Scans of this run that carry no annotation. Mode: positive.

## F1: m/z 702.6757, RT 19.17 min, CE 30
[78.0711, 100] | [89.0594, 62] | [133.0858, 58] | [395.8252, 12]

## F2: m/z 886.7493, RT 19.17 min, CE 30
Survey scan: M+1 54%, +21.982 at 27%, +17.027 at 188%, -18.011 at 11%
[94.0602, 13] | [121.1023, 13] | [125.9960, 11] | [133.1008, 12] | [184.0731, 100] | [220.9596, 10] | [349.7983, 10] | [575.5019, 12] | [826.5639, 12]

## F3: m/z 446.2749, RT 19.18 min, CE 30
[88.1118, 100] | [102.1279, 35] | [109.1011, 18] | [390.2006, 18]

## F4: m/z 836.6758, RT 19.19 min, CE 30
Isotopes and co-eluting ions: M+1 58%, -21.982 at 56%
[93.0698, 46] | [95.0857, 81] | [109.1009, 63] | [121.1015, 39] | [135.1167, 57] | [147.1171, 42] | [184.0729, 58] | [404.4039, 30] | [446.6779, 35] | [517.4226, 50] | [549.4858, 40] | [577.5032, 100] | [603.5317, 64]

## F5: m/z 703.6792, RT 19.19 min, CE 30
[82.9582, 36] | [89.0596, 76] | [133.0862, 100] | [445.2529, 42]

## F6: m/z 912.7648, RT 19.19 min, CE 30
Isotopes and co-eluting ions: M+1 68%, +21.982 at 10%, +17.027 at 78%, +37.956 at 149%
[106.8839, 53] | [109.1008, 66] | [117.0700, 88] | [119.0860, 100] | [121.1015, 75] | [131.0851, 89] | [135.1167, 78] | [184.0732, 60] | [499.8742, 67]

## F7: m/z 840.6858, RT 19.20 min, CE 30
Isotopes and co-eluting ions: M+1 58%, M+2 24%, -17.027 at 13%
[160.1952, 48] | [184.0742, 54] | [548.4669, 43] | [716.2260, 46] | [840.6833, 100]

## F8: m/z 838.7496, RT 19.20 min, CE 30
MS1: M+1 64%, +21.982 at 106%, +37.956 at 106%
[90.9297, 81] | [496.3989, 93] | [535.4711, 100] | [561.4954, 90]

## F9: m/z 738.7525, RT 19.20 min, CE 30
[88.1119, 100] | [111.0739, 14] | [588.6812, 16] | [654.9703, 14]

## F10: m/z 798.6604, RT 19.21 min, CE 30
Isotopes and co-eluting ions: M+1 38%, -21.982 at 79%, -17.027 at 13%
[95.0853, 100] | [109.1012, 62] | [121.1011, 73] | [135.1171, 82] | [161.1328, 58] | [184.0733, 86] | [196.0613, 44] | [343.8766, 38] | [555.4437, 61] | [769.0524, 48]

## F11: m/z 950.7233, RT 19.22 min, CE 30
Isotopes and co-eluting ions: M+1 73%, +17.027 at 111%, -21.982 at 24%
[105.0697, 64] | [107.0859, 42] | [117.0702, 72] | [119.0854, 86] | [131.0857, 100] | [133.1015, 77] | [145.1013, 55] | [159.1183, 56] | [184.0741, 73] | [196.2533, 35] | [335.9825, 43] | [359.2620, 46] | [454.3310, 43]

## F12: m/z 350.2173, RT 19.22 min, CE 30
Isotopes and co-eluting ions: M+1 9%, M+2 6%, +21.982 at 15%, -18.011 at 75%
[50.8265, 83] | [53.4351, 92] | [61.8513, 100] | [64.1066, 93] | [71.3630, 93] | [104.3117, 96] | [118.1428, 91] | [157.7979, 96]

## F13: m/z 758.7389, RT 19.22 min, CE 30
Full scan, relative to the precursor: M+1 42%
[102.1277, 100] | [184.0737, 52] | [369.9507, 32] | [643.4559, 46]

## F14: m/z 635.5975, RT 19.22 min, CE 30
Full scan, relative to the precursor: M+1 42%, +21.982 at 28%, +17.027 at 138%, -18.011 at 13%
[248.1056, 63] | [250.2543, 100] | [251.2861, 58] | [315.9473, 59] | [365.3064, 76]

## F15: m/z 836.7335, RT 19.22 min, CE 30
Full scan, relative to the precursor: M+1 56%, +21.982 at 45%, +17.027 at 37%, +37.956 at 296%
[93.0698, 48] | [95.0754, 39] | [95.0851, 77] | [109.1013, 65] | [123.1166, 57] | [157.1022, 40] | [184.0724, 49] | [340.1693, 35] | [517.4224, 61] | [551.4628, 41] | [577.5046, 100]

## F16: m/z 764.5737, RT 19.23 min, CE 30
[102.1275, 100] | [129.5308, 5] | [196.2074, 4] | [602.3467, 5]

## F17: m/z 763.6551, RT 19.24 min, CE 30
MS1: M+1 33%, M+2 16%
[102.1276, 100] | [103.1486, 13] | [165.3116, 15] | [338.9215, 15]

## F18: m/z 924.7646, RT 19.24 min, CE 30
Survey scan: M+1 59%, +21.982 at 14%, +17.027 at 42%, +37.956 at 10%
[105.0695, 9] | [135.1168, 8] | [184.0730, 100] | [587.5027, 17]

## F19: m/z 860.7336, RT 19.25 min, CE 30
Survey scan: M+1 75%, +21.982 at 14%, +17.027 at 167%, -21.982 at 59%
[121.1020, 14] | [135.1165, 11] | [163.9533, 13] | [184.0730, 100] | [277.2169, 39] | [549.4863, 20] | [575.4780, 20] | [601.4879, 20]

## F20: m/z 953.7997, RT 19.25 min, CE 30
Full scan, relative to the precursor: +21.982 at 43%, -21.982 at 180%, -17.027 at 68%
[268.2631, 97] | [275.6983, 79] | [438.0871, 91] | [603.5512, 88] | [802.1747, 100]

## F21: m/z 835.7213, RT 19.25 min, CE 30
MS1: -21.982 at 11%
[95.0858, 78] | [112.1084, 50] | [184.0734, 100] | [343.3087, 54]

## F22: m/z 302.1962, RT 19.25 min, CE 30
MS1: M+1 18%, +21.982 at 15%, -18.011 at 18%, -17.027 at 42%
[57.7389, 100] | [66.7486, 97] | [190.1806, 99]

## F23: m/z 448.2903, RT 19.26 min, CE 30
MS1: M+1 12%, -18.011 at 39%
[88.1118, 100] | [102.1274, 22] | [130.9044, 12] | [260.1611, 10]

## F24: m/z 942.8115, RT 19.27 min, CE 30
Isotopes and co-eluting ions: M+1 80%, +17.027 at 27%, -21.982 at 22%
[117.0697, 29] | [131.0862, 28] | [148.8383, 23] | [641.4573, 100] | [665.4616, 76]

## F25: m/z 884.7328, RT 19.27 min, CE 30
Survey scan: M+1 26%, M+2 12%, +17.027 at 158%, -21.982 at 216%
[95.0854, 23] | [107.0858, 30] | [135.1172, 38] | [276.8169, 24] | [471.0347, 24] | [549.4957, 28] | [608.4690, 24] | [700.4103, 23] | [857.7503, 23] | [884.7358, 100]

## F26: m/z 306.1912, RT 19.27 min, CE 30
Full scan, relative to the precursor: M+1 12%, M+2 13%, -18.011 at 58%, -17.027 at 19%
[56.5990, 92] | [71.7280, 92] | [89.2992, 100] | [97.0996, 92] | [101.3747, 92] | [185.2594, 87]

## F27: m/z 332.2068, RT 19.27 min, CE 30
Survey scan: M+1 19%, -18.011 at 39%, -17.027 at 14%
[71.1996, 91] | [92.6416, 89] | [150.4529, 98] | [213.1756, 100]

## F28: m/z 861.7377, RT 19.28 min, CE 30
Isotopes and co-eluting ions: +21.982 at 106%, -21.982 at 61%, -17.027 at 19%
[95.0853, 53] | [97.0647, 30] | [105.0705, 31] | [107.0859, 42] | [109.1013, 42] | [121.1014, 31] | [184.0734, 100] | [241.9892, 26] | [277.2123, 32] | [299.2575, 36] | [329.9473, 29] | [543.4372, 40] | [549.4899, 34] | [611.5789, 32] | [821.4832, 27]

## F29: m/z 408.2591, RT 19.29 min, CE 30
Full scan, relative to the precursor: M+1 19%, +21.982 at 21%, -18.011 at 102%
[88.1123, 100] | [157.8033, 53] | [161.7945, 52] | [163.1116, 52] | [195.1222, 85]

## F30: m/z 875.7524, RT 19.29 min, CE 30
[93.0697, 68] | [95.0856, 100] | [105.0696, 54] | [107.0858, 44] | [117.0689, 35] | [119.0853, 65] | [119.8692, 29] | [121.1012, 53] | [131.0858, 56] | [135.1175, 68] | [145.1017, 44] | [161.1318, 33] | [184.0737, 75] | [191.2084, 29] | [203.1812, 33] | [361.2740, 38] | [589.5043, 48] | [590.4882, 39] | [866.4053, 34]

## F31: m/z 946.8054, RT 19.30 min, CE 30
[102.1276, 100] | [124.9037, 40] | [203.8179, 38] | [235.1816, 39] | [743.7275, 42] | [905.4791, 48]

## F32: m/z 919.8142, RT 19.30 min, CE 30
[97.1005, 69] | [109.1011, 100] | [121.1008, 85] | [133.1013, 72] | [135.1157, 63] | [159.1169, 68] | [239.0922, 60] | [280.7895, 53] | [352.2230, 61] | [589.5140, 80] | [601.5167, 91]

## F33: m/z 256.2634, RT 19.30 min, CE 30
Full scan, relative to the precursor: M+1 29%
[53.7741, 12] | [55.3598, 11] | [62.5827, 11] | [65.0217, 13] | [71.5136, 11] | [81.3227, 13] | [133.6464, 11] | [242.5653, 12] | [256.2631, 100]

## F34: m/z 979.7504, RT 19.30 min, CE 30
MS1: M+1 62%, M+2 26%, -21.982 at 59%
[109.3270, 100] | [218.0093, 90]

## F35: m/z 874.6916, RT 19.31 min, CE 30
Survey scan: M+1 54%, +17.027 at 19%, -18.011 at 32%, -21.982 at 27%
[93.0697, 72] | [95.0854, 100] | [107.0851, 62] | [109.1008, 64] | [111.1164, 41] | [119.0858, 76] | [121.1016, 98] | [131.0858, 49] | [133.1010, 36] | [135.1168, 42] | [145.1008, 60] | [147.1176, 42] | [175.1501, 36] | [184.0731, 55] | [285.2419, 51] | [414.8230, 33] | [437.4084, 34] | [555.4419, 39] | [569.4465, 37] | [575.4902, 51] | [589.4875, 72] | [601.6658, 37]

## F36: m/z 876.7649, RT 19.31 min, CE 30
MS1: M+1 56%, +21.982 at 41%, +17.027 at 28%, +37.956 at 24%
[95.0434, 34] | [95.0853, 100] | [109.1013, 71] | [121.1012, 76] | [135.1168, 48] | [161.1322, 42] | [184.0735, 83] | [275.7745, 38] | [388.0912, 37] | [451.1064, 37] | [572.9695, 38] | [573.4846, 68] | [589.5236, 57] | [591.5040, 58] | [725.4046, 36] | [852.7034, 38]

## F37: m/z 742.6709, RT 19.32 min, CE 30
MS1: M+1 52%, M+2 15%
[85.0260, 84] | [87.9403, 82] | [93.9990, 81] | [101.9555, 81] | [102.1279, 86] | [114.9543, 98] | [116.0866, 82] | [116.9803, 78] | [118.8405, 87] | [126.0043, 87] | [134.9714, 84] | [135.1386, 77] | [146.1885, 81] | [154.1681, 82] | [170.1812, 76] | [244.8027, 78] | [251.7811, 82] | [266.2288, 78] | [269.0681, 77] | [270.0461, 79] | [285.0120, 76] | [285.1174, 98] | [297.3157, 85] | [299.0386, 91] | [389.9417, 84] | [439.3706, 100] | [473.9946, 87] | [502.5151, 96] | [561.8536, 81] | [570.1909, 92] | [573.1260, 94] | [589.0514, 99] | [613.7311, 76] | [650.9321, 83] | [684.7294, 83] | [708.2005, 83]

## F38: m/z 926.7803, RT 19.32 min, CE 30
[105.0700, 52] | [107.0856, 94] | [109.1019, 70] | [121.1008, 91] | [135.1166, 49] | [184.0729, 85] | [201.1639, 77] | [342.3833, 54] | [387.2045, 46] | [589.5222, 100] | [607.4846, 58] | [615.5349, 61] | [737.2344, 54] | [914.0867, 54]

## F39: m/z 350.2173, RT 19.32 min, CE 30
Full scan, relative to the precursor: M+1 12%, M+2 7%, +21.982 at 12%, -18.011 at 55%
[78.0907, 74] | [113.0596, 100] | [128.0726, 65] | [150.9952, 66]

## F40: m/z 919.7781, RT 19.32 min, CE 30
[107.0856, 29] | [110.9408, 26] | [121.1003, 33] | [121.9453, 31] | [135.1167, 37] | [231.7990, 28] | [545.7067, 31] | [587.4980, 30] | [588.5055, 51] | [589.5150, 48] | [590.5224, 98] | [601.5107, 59] | [602.5248, 100]

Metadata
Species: Caenorhabditis elegans
MS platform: Thermo Orbitrap ID-X Tribrid
Medium: NGM plates with OP50, 51 mM NaCl
Genotype: wild type
Time: day 1 adult
Method: positive mode lipidomics, C18
Material: whole worms (day 1 adults)
Sample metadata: sample source: C.Elegans tissue
Data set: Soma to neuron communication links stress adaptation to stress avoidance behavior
